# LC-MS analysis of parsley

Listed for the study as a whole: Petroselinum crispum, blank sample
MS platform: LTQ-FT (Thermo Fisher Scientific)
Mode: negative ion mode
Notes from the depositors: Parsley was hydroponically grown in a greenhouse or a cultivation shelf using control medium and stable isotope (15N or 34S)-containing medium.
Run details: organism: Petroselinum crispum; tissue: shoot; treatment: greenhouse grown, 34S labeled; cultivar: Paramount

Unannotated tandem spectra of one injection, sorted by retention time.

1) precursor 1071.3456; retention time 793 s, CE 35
strong (>30%): 1052.3297

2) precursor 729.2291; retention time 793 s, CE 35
strong (>30%): 519.6444

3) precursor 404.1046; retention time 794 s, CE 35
strong (>30%): 242.1618 341.1011

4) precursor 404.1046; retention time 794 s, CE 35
strong (>30%): 242.0494 341.0276
medium (5-30%): 179.1521

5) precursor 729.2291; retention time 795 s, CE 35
strong (>30%): 520.0692

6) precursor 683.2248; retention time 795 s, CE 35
strong (>30%): 341.1059 342.2015

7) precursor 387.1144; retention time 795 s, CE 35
strong (>30%): 342.2038
medium (5-30%): 341.2286

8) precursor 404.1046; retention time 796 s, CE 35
strong (>30%): 242.1064 341.1844

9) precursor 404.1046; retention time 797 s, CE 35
strong (>30%): 341.2999
medium (5-30%): 242.0594

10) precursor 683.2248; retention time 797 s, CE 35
strong (>30%): 341.1470 342.1998

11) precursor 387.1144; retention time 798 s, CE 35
strong (>30%): 342.1156
medium (5-30%): 341.1866

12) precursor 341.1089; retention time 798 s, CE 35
strong (>30%): 178.9891 180.0896
medium (5-30%): 112.9566 114.1522 118.9883 132.0194 144.0800 148.9536 161.0980 162.0139

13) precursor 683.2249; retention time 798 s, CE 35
strong (>30%): 341.1240 342.1982

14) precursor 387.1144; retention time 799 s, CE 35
strong (>30%): 342.2440
weak (<5%): 341.0008

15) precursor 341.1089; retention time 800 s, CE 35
strong (>30%): 143.9375 162.0243 178.9849 179.9919
medium (5-30%): 101.0383 102.1204 112.9106 114.0889 118.9786 160.9523

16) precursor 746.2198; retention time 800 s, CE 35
strong (>30%): 555.3999

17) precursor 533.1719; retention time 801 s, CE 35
strong (>30%): 191.0835

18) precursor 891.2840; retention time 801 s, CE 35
strong (>30%): 386.7078 580.2361 606.2730 750.2567 759.9407 772.4641 785.2411

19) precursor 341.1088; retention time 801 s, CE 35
strong (>30%): 144.0746 178.9891 180.0834
medium (5-30%): 112.9682 113.9804 119.1346 120.1285 143.0161 160.9913 162.0215

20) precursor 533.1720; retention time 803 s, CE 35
strong (>30%): 191.0019

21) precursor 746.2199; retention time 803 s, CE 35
strong (>30%): 555.1832

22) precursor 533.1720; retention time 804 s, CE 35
strong (>30%): 191.1029

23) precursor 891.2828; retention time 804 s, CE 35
strong (>30%): 341.9229 801.3775

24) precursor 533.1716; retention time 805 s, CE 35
strong (>30%): 191.1223

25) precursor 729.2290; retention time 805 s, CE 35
strong (>30%): 666.4224

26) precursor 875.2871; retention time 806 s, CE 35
strong (>30%): 371.2529 667.3037 683.2020

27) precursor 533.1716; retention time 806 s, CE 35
strong (>30%): 191.0330

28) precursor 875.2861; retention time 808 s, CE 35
strong (>30%): 371.2792
medium (5-30%): 484.6738 665.2102

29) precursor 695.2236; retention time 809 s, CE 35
strong (>30%): 503.2529
medium (5-30%): 353.2589
weak (<5%): 323.0950 413.3680

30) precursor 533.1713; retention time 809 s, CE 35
strong (>30%): 191.0046

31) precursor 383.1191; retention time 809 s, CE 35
strong (>30%): 191.0088

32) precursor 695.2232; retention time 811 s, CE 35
strong (>30%): 503.3214
medium (5-30%): 353.2051
weak (<5%): 514.0911

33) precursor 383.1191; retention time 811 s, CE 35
strong (>30%): 190.9934

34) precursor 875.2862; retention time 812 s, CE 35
strong (>30%): 737.0114
medium (5-30%): 281.1168 371.3110

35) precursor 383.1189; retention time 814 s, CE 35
strong (>30%): 190.9909

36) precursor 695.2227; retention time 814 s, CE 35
strong (>30%): 503.1768
medium (5-30%): 353.2447
weak (<5%): 323.2864

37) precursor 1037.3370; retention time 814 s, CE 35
strong (>30%): 899.1713

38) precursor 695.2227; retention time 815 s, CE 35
strong (>30%): 503.1985
weak (<5%): 353.1459

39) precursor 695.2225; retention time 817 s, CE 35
strong (>30%): 503.1822

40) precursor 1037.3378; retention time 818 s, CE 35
strong (>30%): 898.7010

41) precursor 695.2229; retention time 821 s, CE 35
strong (>30%): 503.3519 504.2275
medium (5-30%): 383.4117 422.0944 515.3887 615.4633 652.7979 663.2722
weak (<5%): 606.9407 678.1464

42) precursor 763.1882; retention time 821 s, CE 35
strong (>30%): 531.2890 533.3622
medium (5-30%): 259.0125 420.9998 439.3028 571.2547 573.2453 634.6381 665.2038 718.5104

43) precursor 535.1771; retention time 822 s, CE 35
strong (>30%): 191.0430 192.0915 193.0887
medium (5-30%): 323.2315
weak (<5%): 342.9802

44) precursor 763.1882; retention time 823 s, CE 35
strong (>30%): 533.2485 571.2444
medium (5-30%): 259.1765 344.8278 419.7944 421.2021 573.2629 600.8453 617.1789 665.0966

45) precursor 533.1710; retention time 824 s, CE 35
strong (>30%): 191.1425 192.0567 193.0424
medium (5-30%): 323.0766
weak (<5%): 343.1144 503.1887

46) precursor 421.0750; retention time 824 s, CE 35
strong (>30%): 191.0454

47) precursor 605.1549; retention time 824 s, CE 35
strong (>30%): 429.1826 587.1450
medium (5-30%): 397.1763 439.1227 457.2075 471.2502 511.1624 529.2663 543.1488
weak (<5%): 379.2504

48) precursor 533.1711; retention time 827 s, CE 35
strong (>30%): 191.0148

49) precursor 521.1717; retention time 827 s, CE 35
strong (>30%): 179.0969
medium (5-30%): 329.0311

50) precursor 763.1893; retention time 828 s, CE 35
strong (>30%): 421.0750 533.0677 665.2584
medium (5-30%): 285.0345 346.0789 353.0342 559.3210 571.3071 573.2848 745.4662

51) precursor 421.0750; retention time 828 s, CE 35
strong (>30%): 191.0120

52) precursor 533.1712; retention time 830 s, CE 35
strong (>30%): 191.0000

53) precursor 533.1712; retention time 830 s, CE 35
strong (>30%): 191.0249

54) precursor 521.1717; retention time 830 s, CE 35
strong (>30%): 179.0651
medium (5-30%): 329.0391
weak (<5%): 191.0120 209.2265 503.5002

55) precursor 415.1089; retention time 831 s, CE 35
strong (>30%): 397.1839
medium (5-30%): 209.2576 250.9724 265.1300 371.3049

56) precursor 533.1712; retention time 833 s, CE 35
strong (>30%): 191.0962

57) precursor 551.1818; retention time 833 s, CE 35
strong (>30%): 209.0487

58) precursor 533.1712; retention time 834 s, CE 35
strong (>30%): 191.0486 192.1470

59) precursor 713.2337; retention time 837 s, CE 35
strong (>30%): 209.1175 503.2028

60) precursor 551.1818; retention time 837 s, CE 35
strong (>30%): 208.9946
